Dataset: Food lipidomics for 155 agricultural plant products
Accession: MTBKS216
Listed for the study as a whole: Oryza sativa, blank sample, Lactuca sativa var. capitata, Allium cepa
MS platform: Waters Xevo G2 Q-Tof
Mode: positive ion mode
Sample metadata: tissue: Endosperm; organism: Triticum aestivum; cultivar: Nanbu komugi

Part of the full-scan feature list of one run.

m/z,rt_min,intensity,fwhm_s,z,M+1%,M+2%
155.073,1.60,8.5e2,9,-,-,-
111.083,1.60,6.5e2,21,-,-,-
260.151,1.61,1.5e3,11,-,-,-
109.103,1.61,8.5e2,11,-,-,-
225.110,1.61,8.3e2,7,-,-,-
197.116,1.61,8.1e2,7,-,-,-
237.150,1.61,7.3e2,4,-,-,-
283.264,1.61,5.9e2,6,-,-,-
257.141,1.61,5.8e2,3,-,-,-
520.126,1.62,8.7e2,7,-,-,-
275.256,1.62,6.2e2,4,-,-,-
225.188,1.62,5.9e2,5,-,-,-
532.357,1.63,1.4e3,5,-,-,-
179.107,1.63,6.7e2,11,-,-,-
277.177,1.63,6.2e2,7,-,-,-
537.304,1.65,9.1e2,5,-,-,-
156.109,1.65,8.2e2,4,-,-,-
318.191,1.65,7.1e2,5,-,-,-
223.131,1.66,9.1e2,6,-,-,-
253.141,1.66,6.5e2,6,-,-,-
229.147,1.67,9.6e2,5,-,-,-
141.094,1.67,8.5e2,4,-,-,-
195.129,1.68,8.8e2,7,-,-,-
269.176,1.68,8.7e2,6,-,-,-
241.219,1.68,7.3e2,6,-,-,-
355.284,1.68,6.4e2,10,-,-,-
288.182,1.70,7.3e2,14,-,-,-
311.293,1.72,1.6e3,11,-,-,-
199.172,1.72,1.1e3,14,-,-,-
213.148,1.72,8.6e2,7,-,-,-
538.349,1.73,1.7e3,5,-,-,-
201.114,1.73,9.5e2,8,-,-,-
506.325,1.74,1.4e3,6,-,-,-
171.150,1.74,1.2e3,21,-,-,-
243.128,1.74,9.4e2,6,-,-,-
141.093,1.76,1.0e3,9,-,-,-
251.185,1.76,9.1e2,15,-,-,-
213.116,1.76,8.2e2,11,-,-,-
702.532,1.76,8.2e2,9,-,-,-
271.192,1.76,8.1e2,6,-,-,-
403.225,1.76,7.9e2,8,-,-,-
169.125,1.76,6.3e2,6,-,-,-
229.139,1.76,6.1e2,7,-,-,-
171.137,1.78,1.3e3,5,-,-,-
319.229,1.78,9.5e2,6,-,-,-
197.119,1.78,8.2e2,25,-,-,-
267.150,1.78,8.0e2,5,-,-,-
269.139,1.80,9.3e2,15,-,-,-
243.125,1.80,7.1e2,4,-,-,-
247.228,1.80,6.4e2,4,-,-,-
193.129,1.80,1.0e3,5,-,-,-
211.135,1.81,1.8e3,17,-,-,-
195.131,1.81,1.3e3,5,-,-,-
187.101,1.81,6.0e2,11,-,-,-
253.220,1.81,6.0e2,4,-,-,-
185.117,1.82,1.1e3,13,-,-,-
139.049,1.82,9.8e2,19,-,-,-
391.284,1.82,9.6e2,25,-,-,-
146.985,1.82,8.0e2,5,-,-,-
255.196,1.82,7.4e2,6,-,-,-
228.201,1.83,1.5e3,8,-,-,-
246.170,1.83,1.3e3,5,-,-,-
167.105,1.83,9.6e2,3,-,-,-
181.122,1.83,7.8e2,15,-,-,-
482.402,1.83,7.2e2,5,-,-,-
165.091,1.83,6.8e2,18,-,-,-
255.231,1.83,6.6e2,10,-,-,-
185.082,1.83,6.0e2,31,-,-,-
183.141,1.83,6.0e2,7,-,-,-
532.352,1.84,8.8e2,4,-,-,-
288.172,1.84,7.8e2,6,-,-,-
487.299,1.85,1.5e3,5,-,-,-
255.162,1.85,1.1e3,8,-,-,-
253.143,1.85,1.1e3,18,-,-,-
229.107,1.85,6.6e2,24,-,-,-
193.120,1.85,6.0e2,11,-,-,-
179.111,1.86,8.1e2,2,-,-,-
228.229,1.86,6.9e2,10,-,-,-
181.084,1.86,6.1e2,9,-,-,-
658.500,1.88,7.4e2,11,-,-,-
438.381,1.88,6.5e2,13,-,-,-
195.100,1.89,6.8e2,8,-,-,-
285.174,1.89,6.8e2,10,-,-,-
241.214,1.89,6.3e2,7,-,-,-
330.297,1.91,9.1e2,5,-,-,-
253.139,1.91,7.8e2,9,-,-,-
263.238,1.93,1.7e3,6,-,-,-
548.385,1.93,1.6e3,6,-,-,-
556.283,1.93,1.1e3,6,-,-,-
337.267,1.93,1.1e3,10,-,-,-
123.079,1.93,8.8e2,9,-,-,-
111.079,1.93,7.6e2,7,-,-,-
188.959,1.96,1.7e3,37,-,-,-
288.180,1.96,1.3e3,11,-,-,-
263.234,1.96,1.3e3,9,-,-,-
237.149,1.96,8.4e2,10,-,-,-
229.139,1.96,7.7e2,7,-,-,-
195.105,1.98,7.8e2,6,-,-,-
246.164,1.98,6.7e2,10,-,-,-
171.102,1.99,1.3e3,15,-,-,-
262.162,1.99,7.9e2,11,-,-,-
271.144,1.99,7.9e2,8,-,-,-
225.108,1.99,6.4e2,8,-,-,-
698.432,2.00,1.1e3,7,-,-,-
318.191,2.00,7.3e2,17,-,-,-
245.143,2.00,7.1e2,3,-,-,-
544.341,2.01,1.5e3,5,-,-,-
223.131,2.02,1.1e3,9,-,-,-
244.155,2.02,8.5e2,16,-,-,-
217.106,2.02,6.5e2,5,-,-,-
251.127,2.02,6.0e2,11,-,-,-
299.149,2.02,5.8e2,5,-,-,-
209.118,2.03,9.6e2,24,-,-,-
391.226,2.03,8.6e2,4,-,-,-
280.165,2.03,7.3e2,9,-,-,-
253.139,2.03,6.6e2,7,-,-,-
275.258,2.04,1.4e3,11,-,-,-
213.111,2.04,1.3e3,4,-,-,-
197.114,2.04,1.2e3,2,-,-,-
141.090,2.04,1.0e3,12,-,-,-
151.097,2.04,7.0e2,17,-,-,-
474.373,2.04,6.1e2,3,-,-,-
313.272,2.05,1.3e3,5,-,-,-
274.165,2.05,8.9e2,24,-,-,-
255.197,2.05,6.2e2,4,-,-,-
497.336,2.06,1.4e3,4,-,-,-
205.085,2.06,1.3e3,11,-,-,-
391.288,2.06,1.0e3,4,-,-,-
157.084,2.06,1.0e3,16,-,-,-
213.152,2.06,8.2e2,4,-,-,-
246.169,2.06,8.2e2,5,-,-,-
199.171,2.07,9.1e2,4,-,-,-
255.123,2.07,7.1e2,20,-,-,-
215.126,2.08,9.6e2,7,-,-,-
520.326,2.08,9.4e2,3,-,-,-
302.165,2.08,6.8e2,7,-,-,-
225.149,2.08,5.9e2,21,-,-,-
255.158,2.09,1.2e3,3,-,-,-
185.118,2.09,1.1e3,8,-,-,-
267.156,2.09,9.8e2,11,-,-,-
199.096,2.09,7.0e2,8,-,-,-
299.263,2.09,6.0e2,9,-,-,-
271.150,2.09,6.0e2,3,-,-,-
480.312,2.09,1.5e3,7,-,-,-
281.240,2.09,1.2e3,2,-,-,-
251.183,2.09,1.0e3,5,-,-,-
187.097,2.09,8.3e2,4,-,-,-
115.077,2.09,7.4e2,3,-,-,-
283.261,2.09,6.9e2,2,-,-,-
218.141,2.09,6.7e2,4,-,-,-
269.243,2.10,1.1e3,6,-,-,-
109.064,2.10,7.7e2,4,-,-,-
245.137,2.10,7.0e2,1,-,-,-
116.109,2.10,6.7e2,3,-,-,-
235.171,2.10,6.2e2,1,-,-,-
241.144,2.10,1.2e3,4,-,-,-
129.102,2.10,1.1e3,7,-,-,-
211.097,2.10,9.5e2,4,-,-,-
197.117,2.10,9.5e2,2,-,-,-
185.080,2.10,7.4e2,7,-,-,-
482.406,2.10,6.2e2,7,-,-,-
227.200,2.11,1.2e3,17,-,-,-
269.139,2.11,9.5e2,6,-,-,-
102.091,2.11,6.7e2,3,-,-,-
311.298,2.11,1.2e3,8,-,-,-
165.090,2.11,6.0e2,9,-,-,-
257.210,2.12,9.4e2,4,-,-,-
213.150,2.12,7.3e2,8,-,-,-
113.060,2.12,6.2e2,13,-,-,-
151.104,2.12,6.2e2,4,-,-,-
243.123,2.12,6.0e2,21,-,-,-
223.132,2.14,1.0e3,4,-,-,-
283.148,2.14,9.6e2,8,-,-,-
227.201,2.14,6.9e2,10,-,-,-
511.371,2.15,1.4e3,3,-,-,-
229.144,2.15,1.2e3,7,1,20,-
531.295,2.15,1.2e3,4,-,-,-
209.117,2.15,8.3e2,5,-,-,-
171.150,2.17,1.3e3,11,-,-,-
248.152,2.18,8.4e2,8,-,-,-
217.109,2.19,8.5e2,9,-,-,-
204.124,2.19,6.8e2,6,-,-,-
275.262,2.19,6.7e2,8,-,-,-
352.321,2.20,1.4e3,8,-,-,-
517.290,2.20,1.1e3,4,-,-,-
179.073,2.20,6.5e2,5,-,-,-
237.181,2.20,6.0e2,3,-,-,-
235.128,2.20,5.8e2,7,-,-,-
190.958,2.21,1.3e3,11,-,-,-
246.171,2.21,8.0e2,7,-,-,-
255.231,2.21,7.8e2,15,-,-,-
141.092,2.21,7.7e2,9,-,-,-
139.076,2.21,7.4e2,11,-,-,-
181.122,2.21,6.8e2,25,-,-,-
139.052,2.21,6.8e2,9,-,-,-
260.149,2.22,1.2e3,16,-,-,-
391.281,2.23,1.2e3,15,-,-,-
187.096,2.23,1.0e3,4,-,-,-
255.158,2.24,1.2e3,7,-,-,-
241.142,2.25,7.9e2,9,-,-,-
195.101,2.25,6.9e2,11,-,-,-
557.303,2.25,6.1e2,3,-,-,-
213.113,2.26,1.1e3,17,-,-,-
262.167,2.26,6.3e2,10,-,-,-
315.249,2.26,6.0e2,10,-,-,-
146.981,2.27,9.7e2,36,-,-,-
197.117,2.27,8.3e2,9,-,-,-
353.345,2.28,8.1e2,3,-,-,-
293.169,2.29,8.3e2,3,-,-,-
215.127,2.29,8.1e2,3,-,-,-
197.154,2.29,6.3e2,10,-,-,-
260.147,2.30,1.3e3,7,-,-,-
280.264,2.30,9.9e2,10,-,-,-
205.089,2.30,8.9e2,6,-,-,-
354.349,2.30,7.3e2,4,-,-,-
199.171,2.30,7.3e2,3,-,-,-
113.061,2.30,6.2e2,14,-,-,-
267.235,2.30,5.8e2,5,-,-,-
291.199,2.30,5.8e2,5,-,-,-
229.145,2.30,1.3e3,11,-,-,-
283.264,2.30,1.1e3,13,-,-,-
239.131,2.30,9.7e2,2,-,-,-
185.116,2.30,9.7e2,9,-,-,-
165.094,2.30,7.4e2,5,-,-,-
318.191,2.30,6.6e2,8,-,-,-
520.338,2.30,6.2e2,6,-,-,-
201.115,2.30,1.2e3,11,-,-,-
195.138,2.30,1.1e3,8,-,-,-
179.106,2.30,8.3e2,18,-,-,-
213.148,2.30,7.8e2,14,-,-,-
297.244,2.30,7.1e2,9,-,-,-
209.112,2.30,6.2e2,11,-,-,-
228.188,2.32,1.2e3,6,-,-,-
288.183,2.32,1.0e3,6,-,-,-
153.089,2.32,9.8e2,7,-,-,-
151.094,2.32,7.5e2,7,-,-,-
731.546,2.34,1.5e3,4,1,48,-
715.574,2.34,1.5e3,4,-,-,-
281.249,2.34,1.3e3,9,-,-,-
157.086,2.34,1.2e3,21,-,-,-
461.188,2.34,1.1e3,5,-,-,-
255.126,2.34,8.4e2,18,-,-,-
111.081,2.34,7.8e2,11,-,-,-
285.170,2.34,7.6e2,7,-,-,-
239.126,2.34,6.9e2,6,-,-,-
151.103,2.34,6.7e2,12,-,-,-
267.121,2.34,6.0e2,11,-,-,-
183.137,2.34,5.9e2,6,-,-,-
391.289,2.37,1.0e3,8,-,-,-
211.101,2.37,7.5e2,8,-,-,-
209.122,2.37,7.4e2,6,-,-,-
127.075,2.39,6.8e2,9,-,-,-
255.194,2.40,7.8e2,4,-,-,-
237.148,2.41,6.5e2,13,-,-,-
283.259,2.42,9.9e2,9,-,-,-
546.358,2.42,8.9e2,2,-,-,-
171.152,2.42,7.1e2,3,-,-,-
193.125,2.42,6.4e2,9,-,-,-
119.091,2.43,1.4e3,3,-,-,-
260.152,2.43,1.2e3,12,-,-,-
195.135,2.43,8.4e2,9,-,-,-
239.131,2.43,7.9e2,5,-,-,-
255.231,2.44,8.3e2,2,-,-,-
262.164,2.44,6.8e2,6,-,-,-
171.139,2.44,6.7e2,9,-,-,-
255.162,2.45,1.1e3,10,-,-,-
253.145,2.45,8.1e2,6,-,-,-
169.124,2.45,7.9e2,5,-,-,-
185.080,2.45,7.4e2,5,-,-,-
115.074,2.45,6.9e2,20,-,-,-
241.140,2.46,7.0e2,2,-,-,-
318.193,2.46,6.3e2,6,-,-,-
229.108,2.46,6.2e2,12,-,-,-
267.158,2.46,1.0e3,5,-,-,-
283.153,2.46,6.3e2,12,-,-,-
243.125,2.46,5.9e2,14,-,-,-
504.318,2.47,7.6e2,2,-,-,-
225.116,2.47,7.3e2,3,-,-,-
209.116,2.47,1.4e3,4,-,-,-
269.247,2.47,1.1e3,26,-,-,-
251.186,2.47,1.0e3,11,-,-,-
171.102,2.47,1.0e3,16,-,-,-
348.289,2.47,7.1e2,2,-,-,-
245.143,2.47,6.6e2,7,-,-,-
199.172,2.47,6.6e2,5,-,-,-
271.271,2.48,1.3e3,2,-,-,-
228.134,2.48,7.5e2,2,-,-,-
269.175,2.49,6.3e2,7,-,-,-
280.163,2.49,7.2e2,4,-,-,-
551.384,2.50,1.0e3,3,-,-,-
151.098,2.50,7.3e2,3,-,-,-
354.339,2.50,1.7e3,1,-,-,-
171.149,2.50,1.2e3,11,-,-,-
137.096,2.51,7.6e2,13,-,-,-
288.182,2.51,7.4e2,4,-,-,-
139.045,2.51,1.1e3,2,-,-,-
227.197,2.51,7.1e2,5,-,-,-
205.087,2.52,1.4e3,15,-,-,-
380.315,2.52,7.0e2,2,-,-,-
225.112,2.52,1.1e3,12,-,-,-
239.124,2.52,1.1e3,4,-,-,-
215.125,2.52,7.8e2,5,-,-,-
225.148,2.52,6.8e2,8,-,-,-
353.337,2.52,1.3e3,1,-,-,-
269.136,2.52,1.1e3,12,-,-,-
115.076,2.52,9.5e2,4,-,-,-
157.088,2.52,8.6e2,10,-,-,-
155.107,2.53,1.5e3,34,-,-,-
197.116,2.53,9.8e2,7,-,-,-
290.161,2.53,8.9e2,4,-,-,-
101.064,2.53,6.9e2,2,-,-,-
302.202,2.53,6.6e2,5,-,-,-
209.155,2.53,6.1e2,4,-,-,-
257.137,2.53,8.2e2,5,-,-,-
336.310,2.54,8.8e2,1,-,-,-
337.292,2.55,1.3e3,4,-,-,-
354.338,2.55,1.3e3,5,1,35,-
255.159,2.55,9.6e2,4,-,-,-
173.113,2.55,6.4e2,3,-,-,-
211.168,2.55,6.0e2,3,-,-,-
304.261,2.56,7.2e2,4,-,-,-
205.084,2.58,1.1e3,5,-,-,-
311.182,2.58,6.8e2,6,-,-,-
271.276,2.59,1.2e3,9,-,-,-
244.156,2.59,1.0e3,11,-,-,-
283.155,2.59,6.9e2,9,-,-,-
190.962,2.60,1.2e3,5,-,-,-
113.059,2.60,8.8e2,2,-,-,-
269.171,2.60,7.0e2,9,-,-,-
299.249,2.60,6.9e2,3,-,-,-
357.296,2.60,1.4e3,2,-,-,-
269.140,2.60,9.5e2,4,-,-,-
255.162,2.61,9.1e2,2,-,-,-
127.075,2.61,8.7e2,4,-,-,-
129.099,2.61,8.3e2,4,-,-,-
193.142,2.61,6.7e2,5,-,-,-
195.136,2.61,6.3e2,8,-,-,-
187.133,2.61,6.2e2,7,-,-,-
251.189,2.61,1.3e3,2,-,-,-
311.296,2.61,9.5e2,16,-,-,-
267.167,2.61,6.3e2,9,-,-,-
594.415,2.61,8.8e2,2,-,-,-
566.381,2.61,8.2e2,1,-,-,-
237.150,2.61,7.3e2,9,-,-,-
251.125,2.61,6.0e2,5,-,-,-
183.141,2.61,5.9e2,4,-,-,-
241.143,2.62,8.1e2,10,-,-,-
195.102,2.62,7.3e2,7,-,-,-
243.121,2.62,6.9e2,10,-,-,-
304.177,2.62,6.5e2,5,-,-,-
271.153,2.63,8.6e2,11,-,-,-
253.145,2.63,8.0e2,6,-,-,-
123.076,2.64,6.8e2,3,-,-,-
205.086,2.65,1.1e3,6,-,-,-
288.182,2.66,1.4e3,3,-,-,-
121.123,2.66,1.2e3,4,-,-,-
171.144,2.66,8.6e2,4,-,-,-
195.139,2.66,8.1e2,8,-,-,-
246.175,2.66,7.6e2,6,-,-,-
215.161,2.66,6.2e2,4,-,-,-
141.092,2.67,1.4e3,11,-,-,-
195.125,2.67,7.2e2,4,-,-,-
272.152,2.67,6.2e2,5,-,-,-
111.085,2.69,1.4e3,2,-,-,-
267.151,2.69,9.1e2,11,-,-,-
269.138,2.69,8.6e2,8,-,-,-
223.135,2.69,7.0e2,24,-,-,-
262.170,2.69,5.9e2,4,-,-,-
363.314,2.69,1.1e3,2,-,-,-
194.121,2.69,9.7e2,1,-,-,-
227.206,2.69,7.6e2,2,-,-,-
137.098,2.69,5.9e2,5,-,-,-
241.108,2.70,9.0e2,9,-,-,-
213.148,2.70,8.2e2,5,-,-,-
318.193,2.70,7.3e2,2,-,-,-
215.129,2.70,8.8e2,7,-,-,-
293.172,2.70,6.9e2,2,-,-,-
139.055,2.70,6.0e2,2,-,-,-
394.336,2.71,8.4e2,2,-,-,-
193.143,2.71,6.1e2,2,-,-,-
188.954,2.71,1.4e3,2,-,-,-
246.166,2.71,7.7e2,4,-,-,-
181.086,2.71,6.2e2,5,-,-,-
151.097,2.72,1.2e3,2,-,-,-
179.106,2.72,8.9e2,6,-,-,-
274.165,2.72,7.0e2,2,-,-,-
255.161,2.72,1.5e3,2,-,-,-
171.101,2.72,1.2e3,16,-,-,-
225.113,2.72,1.2e3,8,-,-,-
165.091,2.72,8.9e2,2,-,-,-
253.180,2.72,5.8e2,5,-,-,-
229.145,2.73,1.4e3,9,-,-,-
246.170,2.73,1.2e3,6,-,-,-
197.117,2.73,9.8e2,7,-,-,-
269.182,2.73,7.7e2,2,-,-,-
223.094,2.73,7.1e2,1,-,-,-
139.050,2.73,1.3e3,3,-,-,-
185.121,2.73,1.1e3,3,-,-,-
239.130,2.73,8.9e2,8,-,-,-
237.186,2.73,7.8e2,2,-,-,-
